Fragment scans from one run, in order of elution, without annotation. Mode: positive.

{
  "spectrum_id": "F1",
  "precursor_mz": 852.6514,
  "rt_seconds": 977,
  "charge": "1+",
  "mz": [146.983,184.071,235.203,255.165,293.010,405.062,414.361,417.715,420.051,463.898,536.328,536.779,537.328,725.519,792.559,793.016,793.571,794.558,809.656,812.603,820.666,821.669,833.516,835.672,836.667,843.635,844.124,852.644],
  "y": [0.043,0.070,0.080,0.041,0.080,0.041,0.041,0.064,0.061,0.042,0.103,0.047,0.115,0.043,0.056,0.044,0.092,0.084,0.124,0.065,0.104,0.121,0.048,0.103,0.042,0.070,0.083,1.000]
}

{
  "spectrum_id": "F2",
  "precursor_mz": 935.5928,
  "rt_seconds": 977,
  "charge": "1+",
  "mz": [163.075,305.980,540.973,614.487,616.490,625.506,650.257,657.506,670.593,776.592,791.136,800.647,809.638,830.568,835.667,836.661,838.688,847.511,861.437,879.130,881.096,889.573,890.062,903.335,904.097,904.579,912.037,935.581],
  "y": [0.074,0.047,0.058,0.066,0.102,0.059,0.062,0.067,0.105,0.196,0.049,0.052,0.123,0.096,0.234,0.193,0.059,0.087,0.055,0.189,0.047,0.094,0.101,0.042,0.142,0.137,0.058,1.000]
}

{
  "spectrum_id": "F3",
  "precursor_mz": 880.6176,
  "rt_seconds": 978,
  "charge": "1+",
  "mz": [146.980,226.954,436.217,470.321,598.284,603.530,607.551,613.463,629.545,638.843,671.413,786.927,802.594,809.598,810.644,811.638,812.612,813.590,813.621,813.657,823.623,831.055,834.529,835.637,858.096,862.042,862.115,878.626],
  "y": [0.114,0.254,0.082,0.157,0.083,0.158,0.118,0.188,0.102,0.097,0.090,0.081,0.076,0.084,0.190,0.148,1.000,0.129,0.243,0.118,0.117,0.144,0.081,0.080,0.194,0.117,0.118,0.144]
}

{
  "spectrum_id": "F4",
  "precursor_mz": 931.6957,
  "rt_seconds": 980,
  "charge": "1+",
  "mz": [286.990,326.009,331.183,342.306,430.911,495.091,523.840,660.800,717.759,753.800,799.670,806.547,816.512,835.672,858.127,863.621,868.652,868.760,870.099,877.564,883.760,885.565,885.605,896.538,897.742,913.671,921.555,931.696],
  "y": [0.190,0.033,0.040,0.038,0.103,0.026,0.060,0.026,0.034,0.024,0.050,0.063,0.025,0.028,0.077,0.105,0.028,0.027,0.048,0.043,0.065,0.030,0.024,0.034,0.025,0.026,0.043,1.000]
}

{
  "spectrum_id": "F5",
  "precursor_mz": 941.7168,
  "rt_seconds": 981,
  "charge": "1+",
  "mz": [46.065,183.061,215.140,287.155,320.228,325.000,359.155,399.913,576.506,613.478,737.753,765.888,776.592,806.549,809.584,815.211,835.674,836.648,836.679,873.647,874.648,878.715,884.635,890.603,895.559,906.749,908.081,941.712],
  "y": [0.145,0.037,0.035,0.043,0.078,0.129,0.070,0.036,0.058,0.035,0.040,0.032,0.039,0.045,0.027,0.035,0.038,0.058,0.033,0.165,0.040,0.069,0.029,0.033,0.030,0.040,0.032,1.000]
}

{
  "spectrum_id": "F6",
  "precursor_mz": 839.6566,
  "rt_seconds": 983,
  "mz": [86.097,146.982,184.071,185.078,206.019,228.081,443.248,469.258,486.971,566.880,578.537,579.534,634.578,634.876,635.874,655.556,747.410,771.603,773.205,779.543,780.560,781.552,782.564,791.018,805.989,809.652,821.673,835.668],
  "y": [0.811,0.375,1.000,0.370,0.117,0.165,0.157,0.234,0.181,0.137,0.181,0.135,0.135,0.238,0.117,0.198,0.148,0.198,0.223,0.514,0.756,0.167,0.273,0.151,0.159,0.151,0.599,0.151]
}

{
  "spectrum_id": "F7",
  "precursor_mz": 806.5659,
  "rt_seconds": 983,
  "mz": [108.086,146.978,184.074,369.358,383.925,400.908,437.253,524.310,524.537,625.502,644.491,707.454,721.469,726.807,739.049,739.500,739.563,746.476,747.078,747.487,748.492,756.217,760.505,760.957,765.787,765.948,789.582,806.562],
  "y": [0.060,0.067,0.159,0.028,0.024,0.031,0.029,0.053,0.017,0.015,0.041,0.032,0.016,0.032,0.034,0.038,0.012,0.016,0.032,0.076,0.019,0.014,0.036,0.052,0.052,0.064,0.039,1.000]
}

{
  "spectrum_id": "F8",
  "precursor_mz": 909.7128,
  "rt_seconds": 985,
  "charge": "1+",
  "mz": [64.976,74.097,171.115,177.061,203.055,226.950,283.018,286.986,369.338,486.206,532.844,559.255,600.330,614.366,640.351,649.512,650.515,670.548,738.497,803.566,809.574,809.633,835.671,836.661,841.649,844.614,884.644,909.713],
  "y": [0.023,0.013,0.026,0.018,0.013,0.014,0.282,0.016,0.012,0.012,0.018,0.013,0.014,0.016,0.011,0.107,0.017,0.017,0.019,0.013,0.011,0.013,0.026,0.031,0.015,0.013,0.012,1.000]
}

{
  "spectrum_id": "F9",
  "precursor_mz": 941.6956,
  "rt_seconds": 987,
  "mz": [46.065,67.052,86.096,117.146,226.946,325.003,461.351,527.076,539.393,561.429,651.582,657.819,814.576,817.721,835.686,836.669,841.615,872.648,873.572,873.653,874.660,878.472,879.739,882.464,910.576],
  "y": [0.081,0.020,0.047,0.035,0.046,0.059,0.022,0.030,0.026,0.021,0.038,0.022,0.037,0.052,0.028,0.023,0.026,0.064,0.034,1.000,0.184,0.030,0.023,0.030,0.042]
}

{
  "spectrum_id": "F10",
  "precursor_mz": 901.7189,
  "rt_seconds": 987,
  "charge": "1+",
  "mz": [46.065,101.114,124.998,200.177,219.211,226.946,326.008,498.896,517.396,563.497,571.452,603.256,624.500,626.588,718.599,749.652,754.030,795.633,832.573,833.588,833.647,834.593,835.652,836.658,855.691,866.674,866.729,901.719],
  "y": [0.098,0.076,0.097,0.040,0.069,0.026,0.065,0.041,0.054,0.060,0.028,0.057,0.031,0.021,0.034,0.023,0.034,0.034,0.054,0.079,0.161,0.156,0.025,0.029,0.044,0.029,0.026,1.000]
}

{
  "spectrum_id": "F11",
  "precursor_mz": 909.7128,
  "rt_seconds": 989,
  "mz": [104.106,109.100,135.078,203.177,215.180,278.989,283.018,556.232,565.298,620.848,626.380,627.394,627.539,628.524,648.718,649.508,650.513,651.034,673.388,827.979,835.666,841.672,862.583,863.592,863.626,864.601,873.672,909.719],
  "y": [0.042,0.040,0.086,0.048,0.051,0.087,0.720,0.043,0.077,0.058,0.054,0.095,0.109,0.038,0.050,0.065,0.045,0.050,0.131,0.040,0.118,0.082,0.050,0.087,0.046,0.061,0.042,1.000]
}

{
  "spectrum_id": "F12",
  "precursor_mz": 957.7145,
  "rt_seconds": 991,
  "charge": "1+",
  "mz": [46.067,206.055,313.268,325.003,325.998,359.218,439.340,499.296,513.334,545.294,604.537,634.864,636.472,674.188,754.642,806.575,821.805,822.626,869.507,877.079,888.941,901.052,911.616,912.110,912.640,918.574,949.128,957.711],
  "y": [0.040,0.118,0.047,0.126,0.051,0.068,0.080,0.048,0.054,0.062,0.032,0.042,0.037,0.050,0.030,0.033,0.063,0.031,0.044,0.049,0.068,0.032,0.193,0.033,0.041,0.083,0.048,1.000]
}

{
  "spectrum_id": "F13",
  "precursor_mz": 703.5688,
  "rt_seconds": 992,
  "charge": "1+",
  "mz": [105.043,134.089,175.137,184.073,226.949,280.897,319.220,382.309,385.356,431.911,456.821,567.817,577.800,581.663,589.826,615.469,616.480,632.495,635.613,642.205,660.443,672.567,685.541,686.537,688.180,694.989,701.693,703.567],
  "y": [0.039,0.092,0.033,1.000,0.445,0.120,0.185,0.156,0.068,0.067,0.111,0.091,0.195,0.057,0.027,0.095,0.066,0.048,0.054,0.026,0.040,0.152,0.027,0.043,0.045,0.103,0.027,0.489]
}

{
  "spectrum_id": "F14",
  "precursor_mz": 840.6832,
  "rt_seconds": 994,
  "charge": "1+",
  "mz": [86.095,104.105,184.072,185.073,234.140,243.205,368.263,478.325,503.839,516.817,525.332,526.326,527.185,527.358,630.613,642.611,655.314,657.454,692.019,781.617,794.985,808.612,810.573,811.649,822.675,823.684,835.647,840.679],
  "y": [0.034,0.100,0.843,0.147,0.082,0.051,0.035,0.061,0.058,0.045,0.031,0.077,0.029,0.077,0.054,0.040,0.038,0.071,0.081,0.052,0.047,0.040,0.037,0.029,0.265,0.044,0.086,1.000]
}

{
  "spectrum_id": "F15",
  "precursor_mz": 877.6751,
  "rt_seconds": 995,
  "mz": [64.977,86.097,183.100,184.072,226.952,243.136,362.050,417.217,430.903,577.527,598.493,626.524,626.572,734.968,750.577,756.552,790.559,808.563,809.578,809.647,810.593,810.647,823.656,831.250,836.685,843.132,869.146,875.576],
  "y": [0.107,0.058,0.090,0.195,0.074,0.058,0.101,0.080,0.038,0.037,0.042,0.069,0.039,0.096,0.251,0.064,0.041,0.062,0.312,1.000,0.097,0.037,0.081,0.076,0.045,0.058,0.036,0.038]
}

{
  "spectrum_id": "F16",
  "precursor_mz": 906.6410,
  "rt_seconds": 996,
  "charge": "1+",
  "mz": [60.082,146.981,241.139,313.275,498.902,515.419,546.044,577.512,606.486,629.529,632.454,633.485,778.597,779.598,794.533,795.523,832.754,835.674,835.715,836.672,837.678,838.536,838.666,838.954,839.634,839.700,844.629,871.679],
  "y": [0.070,0.064,0.055,0.090,0.076,0.063,0.075,0.058,0.088,0.202,0.060,0.048,0.133,0.139,0.052,0.042,0.045,0.189,0.104,0.237,0.223,0.061,1.000,0.055,0.232,0.059,0.065,0.064]
}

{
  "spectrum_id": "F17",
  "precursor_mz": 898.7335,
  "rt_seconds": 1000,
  "mz": [46.066,206.055,210.052,216.911,226.952,321.240,325.006,362.916,498.894,502.318,546.431,550.488,558.857,603.302,626.816,628.533,647.487,747.664,774.123,777.578,812.671,813.277,830.565,835.647,836.669,839.590,880.475,881.758],
  "y": [1.000,0.043,0.036,0.026,0.047,0.060,0.030,0.026,0.045,0.030,0.028,0.061,0.030,0.051,0.086,0.092,0.063,0.057,0.028,0.039,0.060,0.038,0.119,0.032,0.043,0.052,0.035,0.044]
}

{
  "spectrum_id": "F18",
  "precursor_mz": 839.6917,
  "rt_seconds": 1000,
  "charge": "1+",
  "mz": [60.079,86.096,124.999,184.073,226.953,431.908,547.468,678.930,771.586,772.697,780.608,807.486,821.671,822.668,839.686],
  "y": [0.025,0.035,0.028,1.000,0.039,0.023,0.039,0.026,0.023,0.043,0.056,0.021,0.076,0.022,0.906]
}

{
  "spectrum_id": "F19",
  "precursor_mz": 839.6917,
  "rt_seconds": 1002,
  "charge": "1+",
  "mz": [86.096,184.073,192.202,226.951,519.428,545.443,555.343,635.903,645.488,656.624,714.680,731.013,771.557,780.555,782.566,799.666,821.677,823.559],
  "y": [0.031,1.000,0.020,0.049,0.029,0.060,0.026,0.029,0.042,0.029,0.041,0.024,0.022,0.044,0.032,0.032,0.023,0.067]
}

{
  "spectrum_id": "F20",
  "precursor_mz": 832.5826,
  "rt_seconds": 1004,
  "mz": [146.979,184.072,279.265,284.283,311.004,341.305,369.344,414.855,450.272,482.971,493.118,521.445,566.828,604.527,659.390,663.423,696.723,739.966,764.791,773.508,776.582,794.605,797.650,811.659,815.954,816.562,829.567,832.580],
  "y": [0.100,0.079,0.090,0.043,0.060,0.065,0.113,0.036,0.082,0.078,0.109,0.078,0.056,0.050,0.039,0.153,0.054,0.062,0.036,0.215,0.070,0.048,0.150,0.034,0.103,0.060,0.040,1.000]
}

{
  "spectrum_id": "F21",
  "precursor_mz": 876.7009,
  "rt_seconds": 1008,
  "mz": [60.054,74.094,86.095,104.109,184.072,226.949,269.174,547.216,579.460,640.601,741.744,749.496,808.581,809.593,809.649,823.674,827.144,852.068,871.644,876.694],
  "y": [0.018,0.014,0.023,0.019,0.535,0.012,0.011,0.011,0.013,0.012,0.012,0.014,0.117,0.022,0.059,0.016,0.018,0.019,0.012,1.000]
}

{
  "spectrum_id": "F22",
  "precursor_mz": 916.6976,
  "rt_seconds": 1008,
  "mz": [46.065,158.961,184.071,226.950,229.150,245.222,292.104,465.176,616.498,635.833,670.850,702.800,712.823,780.550,780.776,789.570,823.662,833.694,837.673,848.654,848.997,849.679,853.735,871.597,881.746,893.547,902.995,916.706],
  "y": [0.120,0.021,0.031,0.061,0.024,0.035,0.025,0.019,0.041,0.020,0.020,0.026,0.038,0.033,0.028,0.028,0.044,0.043,0.032,0.111,0.037,0.157,0.028,0.021,0.077,0.052,0.030,1.000]
}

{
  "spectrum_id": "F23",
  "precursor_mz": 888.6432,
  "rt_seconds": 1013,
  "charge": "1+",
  "mz": [83.086,226.950,241.230,298.230,309.091,341.307,342.306,571.471,584.312,615.447,628.532,629.487,629.523,656.564,705.520,705.577,820.603,820.666,821.673,823.667,829.558,851.166,853.721,864.662,866.108,871.713,873.624,888.644],
  "y": [0.115,0.072,0.042,0.060,0.060,0.089,0.067,0.077,0.077,0.048,0.196,0.061,0.056,0.083,0.044,0.083,0.090,0.056,0.062,0.078,0.051,0.038,0.113,0.057,0.067,0.051,0.065,1.000]
}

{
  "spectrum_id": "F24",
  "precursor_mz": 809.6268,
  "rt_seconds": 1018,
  "mz": [60.080,86.062,90.976,121.049,184.052,184.073,185.074,226.947,278.055,330.907,352.283,361.274,519.333,538.804,587.843,626.574,626.599,665.989,686.177,703.459,741.025,744.987,750.492,750.579,751.500,751.566,755.132,772.474],
  "y": [0.992,0.337,0.671,0.462,0.388,0.637,0.630,0.243,0.298,0.628,1.000,0.276,0.340,0.675,0.453,0.953,0.807,0.260,0.302,0.255,0.533,0.320,0.255,0.727,0.320,0.264,0.524,0.308]
}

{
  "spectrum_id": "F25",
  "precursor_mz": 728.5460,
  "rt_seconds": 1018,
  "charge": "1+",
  "mz": [87.045,123.115,133.086,146.067,146.981,184.074,211.133,226.946,272.899,301.209,320.880,341.337,366.802,378.915,411.877,427.293,427.332,430.917,446.900,525.577,624.509,627.824,682.433,687.579,688.565,694.116,695.380,728.554],
  "y": [0.196,0.028,0.235,0.075,0.088,0.027,0.041,0.034,0.024,0.140,0.055,0.036,0.223,0.099,0.054,0.096,0.015,0.096,0.060,0.035,0.021,0.031,0.067,0.072,0.018,0.040,0.019,1.000]
}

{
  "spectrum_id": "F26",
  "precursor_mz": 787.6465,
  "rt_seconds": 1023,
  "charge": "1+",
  "mz": [86.096,109.102,184.073,185.077,226.949,227.951,277.911,331.906,363.286,404.907,428.247,495.313,503.339,737.547,741.521,769.589],
  "y": [0.044,0.052,1.000,0.148,0.050,0.033,0.029,0.047,0.021,0.024,0.034,0.026,0.020,0.028,0.025,0.028]
}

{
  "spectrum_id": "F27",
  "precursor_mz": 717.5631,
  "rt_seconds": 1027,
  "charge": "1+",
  "mz": [217.194,226.948,308.886,349.182,392.190,413.786,445.862,471.255,513.894,514.313,538.487,603.914,620.414,649.499,673.064,685.384,686.065,688.092,688.542,689.130,699.617,717.565],
  "y": [0.058,0.105,0.006,0.046,0.060,0.019,0.030,0.028,0.012,0.015,0.017,0.024,0.012,0.086,0.011,0.077,0.057,0.033,0.007,0.038,0.102,1.000]
}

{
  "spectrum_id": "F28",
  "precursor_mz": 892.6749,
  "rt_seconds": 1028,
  "mz": [46.067,88.111,107.083,184.072,185.075,226.951,228.950,279.227,337.270,367.262,430.918,547.470,548.469,574.482,579.536,595.471,735.490,765.589,807.545,823.664,824.552,824.668,825.665,827.332,833.654,834.097,857.745,892.688],
  "y": [0.040,0.071,0.076,0.138,0.042,0.045,0.042,0.044,0.075,0.076,0.070,0.091,0.039,0.062,0.049,0.073,0.050,0.071,0.039,0.070,0.043,1.000,0.051,0.046,0.039,0.051,0.077,0.673]
}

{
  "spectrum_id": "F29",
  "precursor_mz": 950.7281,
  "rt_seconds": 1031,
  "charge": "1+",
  "mz": [64.977,100.114,226.948,319.967,338.265,352.201,362.922,498.772,529.960,529.989,542.805,575.505,618.475,669.482,746.776,746.888,746.942,782.573,805.638,882.518,883.447,891.673,897.687,918.660,919.383,925.739,932.757,950.723],
  "y": [0.014,0.086,0.109,0.024,0.024,0.028,0.022,0.016,0.059,0.023,0.016,0.048,0.024,0.036,0.035,0.043,0.016,0.023,0.022,0.039,0.063,0.020,0.060,0.014,0.040,0.058,0.022,1.000]
}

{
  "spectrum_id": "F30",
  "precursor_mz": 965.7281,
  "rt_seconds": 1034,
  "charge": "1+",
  "mz": [59.059,226.949,430.922,558.899,577.509,599.510,614.408,693.835,793.738,798.664,809.631,821.587,830.567,838.680,867.270,896.640,896.693,897.661,898.662,905.723,919.591,920.752,921.986,929.723,933.576,947.681,949.184,965.738],
  "y": [0.073,0.230,0.021,0.020,0.033,0.025,0.042,0.089,0.023,0.037,0.051,0.022,0.058,0.027,0.028,0.045,0.016,0.019,0.692,0.029,0.151,0.055,0.058,0.038,0.097,0.040,0.064,1.000]
}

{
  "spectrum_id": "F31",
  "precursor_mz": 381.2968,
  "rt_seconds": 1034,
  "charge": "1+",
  "mz": [58.961,71.086,90.977,102.125,105.072,117.958,176.923,197.083,234.865,244.977,268.293,306.080,308.148,308.186,313.137,333.055,349.243,381.300],
  "y": [0.229,0.272,0.616,0.133,0.281,0.225,0.176,0.039,0.133,0.244,0.249,0.139,0.171,0.016,0.264,0.018,0.238,1.000]
}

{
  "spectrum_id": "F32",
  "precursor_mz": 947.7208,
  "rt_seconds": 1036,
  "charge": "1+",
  "mz": [80.952,226.951,239.095,288.928,294.930,325.213,393.298,414.868,430.912,519.803,547.353,627.504,723.642,724.106,735.683,743.780,762.609,780.556,811.234,811.650,878.923,879.664,879.713,880.521,902.786,924.530,933.203,947.732],
  "y": [0.082,0.073,0.038,0.032,0.094,0.033,0.074,0.011,0.046,0.082,0.024,0.099,0.063,0.018,0.044,0.020,0.018,0.145,0.019,0.049,0.028,0.046,0.020,0.021,0.043,0.050,0.045,1.000]
}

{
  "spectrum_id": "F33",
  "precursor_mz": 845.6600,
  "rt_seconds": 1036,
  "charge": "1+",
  "mz": [46.066,184.076,187.083,187.149,203.179,226.949,234.192,369.299,524.478,541.424,545.459,551.508,572.463,573.451,573.480,576.506,608.832,627.533,683.639,731.583,746.370,777.587,799.570,811.626,813.647,828.626,828.721,845.654],
  "y": [0.436,0.077,0.068,0.131,0.072,0.065,0.092,0.107,0.112,0.043,0.162,0.091,0.059,0.092,0.043,0.042,0.209,0.097,0.122,0.035,0.075,0.038,0.089,0.051,0.043,0.057,0.043,1.000]
}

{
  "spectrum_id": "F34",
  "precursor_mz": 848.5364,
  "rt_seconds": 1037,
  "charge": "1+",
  "mz": [46.066,71.085,86.095,138.137,226.951,246.913,292.928,293.163,295.097,362.921,450.899,565.249,568.404,574.490,617.793,666.611,712.770,721.475,722.478,780.547,781.556,789.571,790.591,812.491,813.734,817.609,831.750,848.533],
  "y": [0.875,0.034,0.040,0.038,0.070,0.030,0.082,0.060,0.093,0.035,0.043,0.036,0.030,0.039,0.032,0.050,0.042,0.052,0.068,1.000,0.112,0.053,0.076,0.037,0.036,0.037,0.031,0.306]
}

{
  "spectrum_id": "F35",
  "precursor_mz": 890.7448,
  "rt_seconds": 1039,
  "mz": [158.965,163.149,226.955,243.209,257.186,259.204,261.221,263.237,334.972,573.484,577.519,599.499,600.314,603.532,617.510,618.830,630.550,631.564,687.560,692.728,763.542,764.582,822.590,822.656,823.658,837.719,855.740,856.724],
  "y": [0.075,0.134,0.276,0.126,0.128,0.175,0.501,0.100,0.101,0.144,0.222,0.354,0.091,0.170,0.192,0.100,0.335,0.092,0.204,0.066,0.142,0.156,0.067,0.116,0.887,0.219,1.000,0.253]
}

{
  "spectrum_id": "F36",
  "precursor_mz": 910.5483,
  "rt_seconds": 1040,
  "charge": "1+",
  "mz": [46.065,216.926,226.949,264.269,283.019,284.013,325.232,362.925,472.888,611.461,613.488,638.763,650.526,651.531,688.261,706.781,721.587,726.507,763.073,778.783,819.564,843.620,847.680,853.571,865.591,893.720,902.862,910.550],
  "y": [0.186,0.040,0.060,0.071,0.305,0.048,0.078,0.041,0.071,0.117,0.098,0.111,0.216,0.077,0.043,0.038,0.046,0.048,0.059,0.060,0.060,0.032,0.034,0.033,0.071,0.079,0.045,1.000]
}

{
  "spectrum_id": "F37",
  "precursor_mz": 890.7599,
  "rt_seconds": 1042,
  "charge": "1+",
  "mz": [57.069,90.976,176.150,226.943,261.220,482.855,550.466,571.450,573.483,575.504,576.499,577.525,589.511,591.500,593.519,599.502,603.536,630.557,686.773,704.416,742.528,754.915,822.665,823.664,845.714,855.734,856.748,859.180],
  "y": [0.213,0.200,0.161,0.284,0.576,0.171,0.276,0.268,0.243,0.272,0.185,0.247,0.212,0.160,0.120,0.391,0.285,0.437,0.160,0.105,0.195,0.225,0.121,1.000,0.135,0.345,0.311,0.117]
}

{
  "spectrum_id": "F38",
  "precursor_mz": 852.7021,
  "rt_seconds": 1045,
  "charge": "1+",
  "mz": [184.072,226.950,376.884,430.902,444.865,574.713,577.512,580.748,608.861,646.392,669.581,669.615,700.616,738.657,750.571,758.549,783.184,784.555,784.579,785.586,793.483,793.592,793.622,794.610,798.644,834.683,848.251,852.703],
  "y": [0.291,0.020,0.030,0.011,0.013,0.010,0.024,0.017,0.009,0.018,0.024,0.015,0.010,0.009,0.023,0.009,0.018,0.008,0.013,0.024,0.009,0.017,0.014,0.009,0.009,0.019,0.012,1.000]
}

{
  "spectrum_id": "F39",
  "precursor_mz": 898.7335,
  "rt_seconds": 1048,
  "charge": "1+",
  "mz": [46.066,86.094,283.018,288.233,559.774,616.491,618.813,644.340,693.615,797.580,830.541,831.567,839.581,840.572,881.755,896.674,898.734],
  "y": [1.000,0.020,0.054,0.056,0.042,0.053,0.036,0.029,0.021,0.021,0.047,0.056,0.020,0.037,0.052,0.064,0.333]
}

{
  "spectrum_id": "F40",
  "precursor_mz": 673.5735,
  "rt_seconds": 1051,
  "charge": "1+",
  "mz": [64.975,89.058,89.081,138.058,168.966,209.059,362.921,369.343,469.877,513.660,541.784,593.132,594.659,605.834,623.693,627.898,629.399,639.704,655.599,656.516,673.575],
  "y": [0.018,0.132,0.013,0.040,0.066,0.059,0.033,0.032,0.063,0.056,0.021,0.010,0.034,0.039,0.055,0.055,0.033,0.022,0.033,0.028,1.000]
}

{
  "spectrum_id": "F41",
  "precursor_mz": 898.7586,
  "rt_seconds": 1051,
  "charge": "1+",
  "mz": [46.066,47.068,133.065,146.979,178.161,226.951,229.192,241.041,552.513,577.435,625.459,647.476,742.537,746.621,831.573,839.575,839.605,854.069,872.009,880.493,882.634,898.747],
  "y": [1.000,0.041,0.021,0.026,0.042,0.021,0.044,0.034,0.081,0.040,0.031,0.035,0.054,0.034,0.073,0.035,0.048,0.020,0.027,0.023,0.022,0.343]
}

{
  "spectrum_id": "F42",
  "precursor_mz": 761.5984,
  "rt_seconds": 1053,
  "mz": [64.977,73.027,161.127,184.075,185.080,191.178,200.952,216.928,226.950,259.062,312.890,371.357,374.152,376.148,393.249,418.182,465.382,487.371,490.870,491.390,545.461,562.233,601.521,626.008,663.441,677.407,738.960,761.597],
  "y": [0.051,0.079,0.046,0.696,0.145,0.107,0.174,0.200,0.069,0.114,0.077,0.065,0.252,0.117,0.152,0.064,0.304,0.048,0.056,0.058,0.126,0.068,0.061,0.060,0.151,0.082,0.050,1.000]
}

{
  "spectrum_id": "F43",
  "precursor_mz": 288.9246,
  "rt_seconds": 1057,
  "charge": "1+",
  "mz": [71.086,75.043,82.955,90.977,114.981,136.878,149.879,165.176,166.871,167.867,168.922,178.868,180.902,182.900,195.902,196.883,211.851,212.912,214.891,215.859,226.983,228.867,253.236],
  "y": [0.041,0.312,0.060,0.361,0.163,0.298,0.181,0.030,1.000,0.224,0.744,0.301,0.027,0.127,0.334,0.382,0.096,0.600,0.570,0.118,0.319,0.287,0.137]
}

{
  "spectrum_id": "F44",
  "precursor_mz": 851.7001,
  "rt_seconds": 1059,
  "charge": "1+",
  "mz": [146.980,184.071,193.160,206.055,216.922,237.078,241.882,442.859,535.336,536.343,551.497,579.844,647.767,659.608,701.551,716.650,774.401,778.623,783.568,784.555,805.622,819.458,822.127,837.677,838.685,839.670,840.939,851.696],
  "y": [0.049,0.265,0.041,0.127,0.020,0.026,0.044,0.031,0.044,0.025,0.031,0.025,0.033,0.039,0.042,0.019,0.018,0.019,0.120,0.054,0.028,0.021,0.023,0.126,0.074,0.020,0.048,1.000]
}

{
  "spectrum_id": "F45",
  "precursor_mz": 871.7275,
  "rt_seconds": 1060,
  "mz": [43.043,81.070,86.098,123.117,161.132,353.153,362.922,456.428,566.873,573.488,574.491,575.501,576.502,597.487,598.491,601.516,727.903,758.561,773.455,778.611,784.647,804.554,836.729,837.677,838.684,839.674,854.731,855.737],
  "y": [0.043,0.032,0.022,0.023,0.036,0.032,0.021,0.029,0.041,0.054,0.131,0.042,0.086,0.056,0.151,0.025,0.025,0.025,0.031,0.078,0.023,0.082,0.062,1.000,0.532,0.021,0.072,0.026]
}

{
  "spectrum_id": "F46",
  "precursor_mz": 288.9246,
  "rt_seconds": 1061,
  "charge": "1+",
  "mz": [51.941,55.933,90.976,91.050,112.969,115.987,136.876,138.875,150.877,152.882,154.968,162.881,166.872,168.920,169.128,180.869,181.865,182.867,182.904,195.889,196.876,197.875,201.809,212.915,214.924,215.862,220.053,260.781],
  "y": [0.437,0.186,1.000,0.216,0.384,0.267,0.057,0.204,0.343,0.037,0.105,0.241,0.647,0.030,0.043,0.155,0.191,0.077,0.191,0.057,0.161,0.053,0.243,0.047,0.239,0.082,0.060,0.167]
}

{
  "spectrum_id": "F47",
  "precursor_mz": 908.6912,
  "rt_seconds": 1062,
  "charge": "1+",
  "mz": [46.064,134.087,197.076,305.977,319.036,400.906,407.991,548.330,549.478,570.278,601.882,607.567,631.477,634.864,656.620,661.509,781.619,837.678,838.681,839.688,840.516,840.586,840.688,841.676,850.412,873.699,874.134,908.704],
  "y": [0.166,0.078,0.041,0.030,0.068,0.038,0.034,0.034,0.063,0.051,0.084,0.054,0.050,0.122,0.062,0.043,0.113,0.213,0.186,0.111,0.085,0.034,1.000,0.075,0.030,0.049,0.045,1.000]
}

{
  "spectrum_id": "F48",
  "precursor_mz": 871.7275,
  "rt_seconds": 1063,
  "mz": [67.055,71.086,123.116,135.114,163.146,260.213,261.222,313.269,314.275,519.352,571.466,572.467,573.481,574.489,575.353,575.505,576.500,598.490,599.500,601.517,615.472,778.598,804.546,837.681,838.689,839.686,839.920,854.729],
  "y": [0.053,0.062,0.042,0.047,0.081,0.041,0.055,0.055,0.050,0.045,0.048,0.075,0.041,0.152,0.050,0.130,0.104,0.180,0.045,0.179,0.054,0.056,0.051,1.000,0.327,0.108,0.049,0.083]
}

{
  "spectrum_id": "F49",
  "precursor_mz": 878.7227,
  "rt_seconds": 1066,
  "mz": [90.978,95.086,174.954,184.074,185.065,186.078,285.223,348.878,493.361,540.879,576.508,577.846,600.491,605.478,628.531,643.007,737.956,771.620,806.535,810.592,810.640,811.656,814.780,837.669,846.231,855.149,855.653,878.721],
  "y": [0.043,0.021,0.021,0.156,0.026,0.030,0.013,0.014,0.012,0.022,0.014,0.016,0.014,0.013,0.015,0.013,0.014,0.015,0.013,0.074,0.032,0.023,0.021,0.023,0.014,0.019,0.024,1.000]
}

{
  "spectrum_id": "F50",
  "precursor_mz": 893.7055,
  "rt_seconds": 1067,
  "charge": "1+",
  "mz": [46.065,226.949,237.223,294.037,317.206,398.837,430.916,472.895,566.861,572.465,600.490,613.470,631.743,637.484,649.394,672.428,689.854,801.576,825.647,825.691,826.701,826.829,837.686,838.623,845.573,872.843,877.697,893.708],
  "y": [0.042,0.056,0.046,0.087,0.041,0.023,0.038,0.032,0.025,0.017,0.023,0.020,0.026,0.022,0.059,0.029,0.019,0.020,0.078,0.107,0.032,0.025,0.051,0.026,0.045,0.020,0.028,1.000]
}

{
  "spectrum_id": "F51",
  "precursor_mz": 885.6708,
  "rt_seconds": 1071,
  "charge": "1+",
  "mz": [90.976,189.153,227.948,250.225,283.019,305.000,359.241,428.323,441.938,488.878,549.487,570.459,572.464,587.455,601.519,603.533,625.519,628.523,633.701,681.845,691.974,702.598,734.662,749.797,778.597,846.617,850.693,885.670],
  "y": [0.048,0.023,0.035,0.052,0.078,0.020,0.012,0.021,0.016,0.011,0.020,0.023,0.020,0.016,0.037,0.018,0.038,0.014,0.010,0.009,0.023,0.011,0.015,0.024,0.021,0.012,0.020,1.000]
}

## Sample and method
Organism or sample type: Homo sapiens
Instrument: 6545 Q-TOF LC/MS
Method: reversed-phase LC
Dose: 5 uL injection
Study: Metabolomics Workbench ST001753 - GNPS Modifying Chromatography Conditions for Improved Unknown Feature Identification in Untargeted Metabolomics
